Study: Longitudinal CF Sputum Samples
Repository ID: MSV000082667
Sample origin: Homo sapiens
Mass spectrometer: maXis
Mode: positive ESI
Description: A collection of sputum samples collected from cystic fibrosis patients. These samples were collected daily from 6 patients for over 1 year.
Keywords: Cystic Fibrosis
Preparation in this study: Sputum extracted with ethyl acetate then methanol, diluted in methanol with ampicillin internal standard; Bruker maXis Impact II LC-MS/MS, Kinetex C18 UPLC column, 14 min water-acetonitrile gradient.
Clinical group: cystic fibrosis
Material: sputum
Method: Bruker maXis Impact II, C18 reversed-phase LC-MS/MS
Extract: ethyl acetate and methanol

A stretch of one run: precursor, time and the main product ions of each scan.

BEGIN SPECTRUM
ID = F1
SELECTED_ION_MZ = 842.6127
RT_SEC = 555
ProductMz  I (%)
787.5660   9
785.5777   6
785.5324   4
783.5355   7
659.5715   6
656.5721   5
655.5589   12
653.5518   4
186.0786   5
184.0741   100
END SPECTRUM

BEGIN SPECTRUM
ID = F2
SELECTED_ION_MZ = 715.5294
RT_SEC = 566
ProductMz  I (%)
185.0768   5
184.0735   100
END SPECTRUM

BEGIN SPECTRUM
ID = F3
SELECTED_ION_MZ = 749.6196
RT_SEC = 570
ProductMz  I (%)
611.5377   4
606.5533   4
605.5511   8
361.2730   16
185.0778   10
184.0740   100
END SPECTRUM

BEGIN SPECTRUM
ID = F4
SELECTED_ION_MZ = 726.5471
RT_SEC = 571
ProductMz  I (%)
726.5506   24
667.4825   35
666.4810   86
587.5259   18
586.5322   18
585.5208   33
543.4965   29
542.4916   100
363.2856   25
361.2713   24
339.2860   70
337.2722   56
184.0750   66
146.9835   20
END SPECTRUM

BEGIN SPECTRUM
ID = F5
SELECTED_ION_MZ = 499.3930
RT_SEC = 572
ProductMz  I (%)
499.3951   100
482.3575   6
369.1913   9
361.2648   7
339.1302   6
309.1321   9
261.1731   8
223.0999   7
209.1513   6
184.0747   9
182.9838   10
138.9709   7
123.0860   7
119.0907   11
END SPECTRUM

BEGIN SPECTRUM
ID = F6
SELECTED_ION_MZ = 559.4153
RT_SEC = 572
ProductMz  I (%)
441.3059   14
413.3076   9
413.2859   7
311.2997   6
309.2011   14
281.1773   19
221.1495   7
221.1128   7
193.1190   34
185.0796   9
179.1561   9
178.0827   8
177.1213   8
177.0903   100
END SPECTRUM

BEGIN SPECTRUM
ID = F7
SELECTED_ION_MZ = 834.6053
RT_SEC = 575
ProductMz  I (%)
832.5787   5
777.5910   7
777.5428   11
773.4934   6
693.6159   9
653.5380   5
651.5354   9
649.5107   9
474.3711   5
362.2740   7
361.2727   12
185.0762   8
184.0736   100
146.9831   15
END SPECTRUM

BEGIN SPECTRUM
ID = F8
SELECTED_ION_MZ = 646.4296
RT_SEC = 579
ProductMz  I (%)
646.4269   100
644.4557   11
586.4027   30
526.3891   11
474.3002   11
414.2700   8
353.2838   8
298.1663   19
280.2564   8
280.1474   12
262.1422   22
244.1316   11
216.1323   8
184.0686   8
END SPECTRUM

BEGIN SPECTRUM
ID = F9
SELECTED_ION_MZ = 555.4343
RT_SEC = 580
ProductMz  I (%)
498.3571   9
255.1379   24
254.1369   100
252.1216   17
239.0916   10
236.1263   35
218.1205   16
208.1317   37
206.1190   12
197.0776   13
192.1388   9
190.1348   15
180.1423   9
163.1105   12
END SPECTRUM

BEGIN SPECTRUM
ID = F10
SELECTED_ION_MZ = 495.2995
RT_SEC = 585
ProductMz  I (%)
495.2997   100
493.4357   4
369.1909   6
362.1934   3
361.2143   5
337.1623   3
240.0895   4
233.1911   4
184.0707   10
179.1411   4
175.1483   6
END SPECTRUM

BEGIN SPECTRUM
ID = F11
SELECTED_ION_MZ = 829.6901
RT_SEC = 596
ProductMz  I (%)
771.4929   5
648.5086   5
647.5007   4
185.0767   12
184.0735   100
END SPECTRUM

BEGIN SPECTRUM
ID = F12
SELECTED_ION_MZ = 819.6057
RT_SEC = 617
ProductMz  I (%)
819.6085   11
816.6373   8
816.0489   10
815.5576   10
761.5493   4
759.5272   8
636.5399   5
632.5582   5
631.5626   5
613.5480   6
185.0835   11
184.0744   100
125.0164   6
87.1026    6
END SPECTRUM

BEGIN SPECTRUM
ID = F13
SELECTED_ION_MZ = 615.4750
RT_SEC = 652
ProductMz  I (%)
497.3856   7
469.6691   8
469.3457   15
381.2559   7
353.2546   7
338.2459   6
337.2334   30
309.2107   14
263.1670   9
209.1513   7
197.0785   6
193.1205   32
178.0923   9
177.0885   100
END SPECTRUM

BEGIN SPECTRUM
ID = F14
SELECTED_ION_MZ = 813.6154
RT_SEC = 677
ProductMz  I (%)
811.5818   12
810.5999   33
809.5951   15
753.5298   6
751.4879   8
672.5323   8
671.6025   6
627.5270   6
400.1569   6
219.1158   6
208.0024   7
185.0822   6
184.1124   7
184.0748   100
END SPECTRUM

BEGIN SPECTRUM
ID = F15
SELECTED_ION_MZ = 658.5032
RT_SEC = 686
ProductMz  I (%)
658.5027   100
656.4812   37
546.4296   4
546.3723   6
545.3817   6
544.3621   31
434.2406   6
433.2416   4
432.2309   11
417.2984   4
390.2688   4
237.1172   4
225.0808   12
122.1032   6
END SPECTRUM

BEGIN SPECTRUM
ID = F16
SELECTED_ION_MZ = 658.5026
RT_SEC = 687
ProductMz  I (%)
658.5012   100
656.4867   39
548.3805   6
547.3876   7
546.3696   11
545.3604   5
544.3525   6
388.2479   4
370.2358   5
339.3149   5
282.1311   6
251.0929   4
227.0947   7
91.0619    4
END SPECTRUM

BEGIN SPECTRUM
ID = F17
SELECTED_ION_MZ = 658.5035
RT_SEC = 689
ProductMz  I (%)
658.5008   100
656.4865   9
656.2763   4
547.3830   4
546.3863   19
544.3497   6
496.3230   4
434.2501   4
416.2402   4
396.3624   4
189.1649   4
183.1149   4
113.0624   6
99.0485    4
END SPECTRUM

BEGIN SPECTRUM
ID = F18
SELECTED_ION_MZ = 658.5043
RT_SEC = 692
ProductMz  I (%)
658.5022   100
656.4832   3
656.3719   3
548.3888   6
547.3829   12
546.3730   29
437.2124   3
434.2576   8
264.1196   3
236.1281   3
227.0884   3
221.1358   3
183.1005   3
137.0996   3
END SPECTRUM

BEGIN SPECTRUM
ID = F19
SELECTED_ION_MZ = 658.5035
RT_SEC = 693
ProductMz  I (%)
658.5044   100
656.4788   5
547.3822   17
546.3679   12
434.2390   8
336.1854   6
318.2143   7
309.1393   7
283.2635   7
270.1036   7
265.1245   16
227.0874   8
225.0712   11
177.0892   6
END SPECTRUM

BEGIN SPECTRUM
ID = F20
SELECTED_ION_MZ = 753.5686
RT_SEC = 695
ProductMz  I (%)
713.3820   8
712.3807   46
711.3864   72
710.3828   66
709.3820   100
697.4825   9
392.2931   10
387.2984   11
362.2772   9
361.2731   8
279.2689   9
250.1759   9
184.0778   41
95.0912    8
END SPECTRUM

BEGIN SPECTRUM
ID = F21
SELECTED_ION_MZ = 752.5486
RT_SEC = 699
ProductMz  I (%)
712.3826   19
711.3690   67
710.3776   66
709.3748   100
707.4981   16
389.2989   15
387.2849   18
363.2891   13
361.2744   15
337.2761   18
307.2970   16
185.0714   21
184.0743   53
146.9790   15
END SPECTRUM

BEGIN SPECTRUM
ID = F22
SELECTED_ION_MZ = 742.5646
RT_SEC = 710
ProductMz  I (%)
683.5044   24
605.5402   14
603.5313   14
601.5180   10
567.4399   7
537.5211   10
463.2207   6
266.2580   7
240.2104   6
185.0775   9
184.0745   100
179.1088   7
135.1158   7
86.0987    13
END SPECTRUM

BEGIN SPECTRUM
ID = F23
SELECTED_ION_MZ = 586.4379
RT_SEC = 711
ProductMz  I (%)
586.4315   18
584.5916   8
531.3839   14
530.3790   34
476.3074   12
475.3130   38
474.3147   100
455.2155   8
419.2603   10
418.2505   43
363.1886   18
268.1486   9
253.0963   7
193.0820   7
END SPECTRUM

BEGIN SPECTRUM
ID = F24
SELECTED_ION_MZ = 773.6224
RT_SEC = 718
ProductMz  I (%)
773.6245   6
771.4990   6
770.5908   8
769.5858   7
729.5117   6
729.4711   5
710.5223   4
414.2679   4
195.0023   5
185.0754   5
184.0722   100
164.0041   5
121.1043   4
END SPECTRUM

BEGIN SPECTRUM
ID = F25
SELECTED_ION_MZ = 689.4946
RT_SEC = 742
ProductMz  I (%)
689.4903   81
687.5195   16
687.4420   20
579.3845   27
578.3809   21
371.2063   15
297.1431   27
241.1075   20
241.0701   100
228.1376   17
197.0800   27
185.0816   19
184.0713   60
119.0852   17
END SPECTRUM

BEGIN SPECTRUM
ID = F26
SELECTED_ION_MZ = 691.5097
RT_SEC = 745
ProductMz  I (%)
691.5076   100
689.4858   13
579.3897   10
549.4006   4
377.1969   4
360.2447   4
283.1874   4
241.0658   4
221.2332   6
195.0639   4
184.0723   17
171.0673   4
132.1053   4
113.0634   4
END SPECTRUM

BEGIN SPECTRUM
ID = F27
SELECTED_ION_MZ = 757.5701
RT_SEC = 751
ProductMz  I (%)
757.5748   25
645.4406   4
574.4966   5
573.4880   7
551.5015   4
515.3810   5
481.2279   4
299.0664   9
204.2067   4
195.0019   5
185.1294   5
185.0765   5
184.0726   100
146.9844   10
END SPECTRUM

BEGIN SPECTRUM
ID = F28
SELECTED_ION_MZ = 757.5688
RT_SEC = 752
ProductMz  I (%)
757.5687   23
697.4595   15
574.4457   6
570.4672   6
544.3850   6
528.4105   6
359.0257   9
339.2861   8
299.0608   6
281.0522   6
264.1126   7
185.0843   15
184.0742   100
125.0034   8
END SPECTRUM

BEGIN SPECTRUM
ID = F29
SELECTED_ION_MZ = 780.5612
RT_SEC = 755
ProductMz  I (%)
780.5500   18
735.5488   14
723.4910   7
722.4858   12
706.5780   9
638.5400   7
577.5264   13
423.3068   7
388.2867   8
184.0773   100
173.1553   12
164.9969   10
146.9832   27
125.0613   7
END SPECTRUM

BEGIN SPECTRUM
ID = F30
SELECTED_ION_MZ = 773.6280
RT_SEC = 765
ProductMz  I (%)
771.5085   10
770.5030   9
731.4968   11
730.4890   6
729.4815   19
632.5132   5
631.5472   4
631.5021   9
250.1466   4
195.0040   22
185.0979   4
184.0746   100
179.1075   5
164.0099   4
END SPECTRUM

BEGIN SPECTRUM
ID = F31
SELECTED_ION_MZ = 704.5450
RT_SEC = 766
ProductMz  I (%)
704.5445   14
547.4245   10
365.2813   7
339.2892   17
338.2751   9
322.1688   10
304.1502   14
286.1416   10
270.0764   9
267.1186   8
185.0751   11
184.0741   100
123.0423   7
89.0662    10
END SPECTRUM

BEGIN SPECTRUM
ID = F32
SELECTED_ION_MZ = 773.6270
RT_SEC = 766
ProductMz  I (%)
773.6354   6
729.4825   13
634.5356   4
632.5018   6
631.5054   7
492.3841   6
463.2245   5
195.0059   11
186.0817   5
185.0787   6
184.0747   100
164.0098   7
123.0819   6
120.9736   5
END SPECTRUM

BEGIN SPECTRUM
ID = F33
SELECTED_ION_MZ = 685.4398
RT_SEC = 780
ProductMz  I (%)
685.4351   100
683.6080   2
609.3895   6
553.3401   3
497.3694   4
496.3510   3
496.2651   2
422.2872   3
340.1468   2
317.2041   5
309.3055   3
210.1152   4
110.1102   3
91.0549    4
END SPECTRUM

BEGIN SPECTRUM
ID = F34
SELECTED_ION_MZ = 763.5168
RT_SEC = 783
ProductMz  I (%)
761.5947   17
705.4487   5
619.5808   6
619.5123   6
185.0792   7
184.0740   100
164.0125   7
143.0057   7
125.0047   8
123.0408   7
102.1139   7
101.0738   46
100.1152   8
97.0803    6
END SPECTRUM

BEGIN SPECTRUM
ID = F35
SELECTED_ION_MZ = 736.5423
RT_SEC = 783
ProductMz  I (%)
734.5853   11
680.4928   6
671.6331   5
551.3289   5
239.0635   9
185.0778   20
184.0741   100
164.0091   5
END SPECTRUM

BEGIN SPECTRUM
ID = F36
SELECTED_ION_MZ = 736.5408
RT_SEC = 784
ProductMz  I (%)
734.5560   9
733.4717   6
681.4766   6
679.4716   10
672.6196   5
667.5304   5
495.2540   8
490.3690   5
207.0659   7
186.0773   7
185.0777   18
184.0734   100
164.0099   22
115.0818   6
END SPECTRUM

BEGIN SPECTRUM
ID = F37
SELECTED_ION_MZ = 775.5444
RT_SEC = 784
ProductMz  I (%)
773.5172   9
772.5278   14
731.5101   14
729.4741   9
717.4618   6
387.2872   9
209.1929   7
185.0793   6
184.0747   100
164.0103   18
145.9958   6
115.0904   6
110.0778   6
109.0794   11
END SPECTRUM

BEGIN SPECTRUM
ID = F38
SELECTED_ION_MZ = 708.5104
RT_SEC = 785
ProductMz  I (%)
665.4524   5
664.4552   34
663.4518   70
609.3966   13
608.3918   44
607.3880   89
553.3362   4
552.3313   32
551.3262   100
496.2638   24
495.2626   67
439.2035   11
184.0726   10
END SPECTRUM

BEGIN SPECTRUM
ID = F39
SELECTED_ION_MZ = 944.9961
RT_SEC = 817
ProductMz  I (%)
944.9993   100
915.6360   29
849.5599   20
824.6901   20
818.0601   18
800.2303   18
755.6998   18
749.6921   18
590.4763   18
493.1497   17
381.2421   21
266.1482   19
239.1386   22
120.0803   18
END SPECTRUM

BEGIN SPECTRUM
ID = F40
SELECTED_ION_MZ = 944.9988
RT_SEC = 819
ProductMz  I (%)
945.0029   100
846.2972   18
832.6227   10
797.7223   13
770.3729   10
737.0554   15
718.7716   11
640.7166   11
431.2222   11
368.1540   15
363.3077   13
305.0125   9
132.9901   14
129.1070   9
END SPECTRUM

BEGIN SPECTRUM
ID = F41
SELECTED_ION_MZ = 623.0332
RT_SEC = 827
ProductMz  I (%)
623.0341   100
558.0154   30
541.0040   26
540.0043   87
517.6775   21
455.9851   29
416.9527   19
415.8346   21
395.9658   20
366.1376   18
331.9593   35
227.9905   21
208.9661   20
149.0588   18
END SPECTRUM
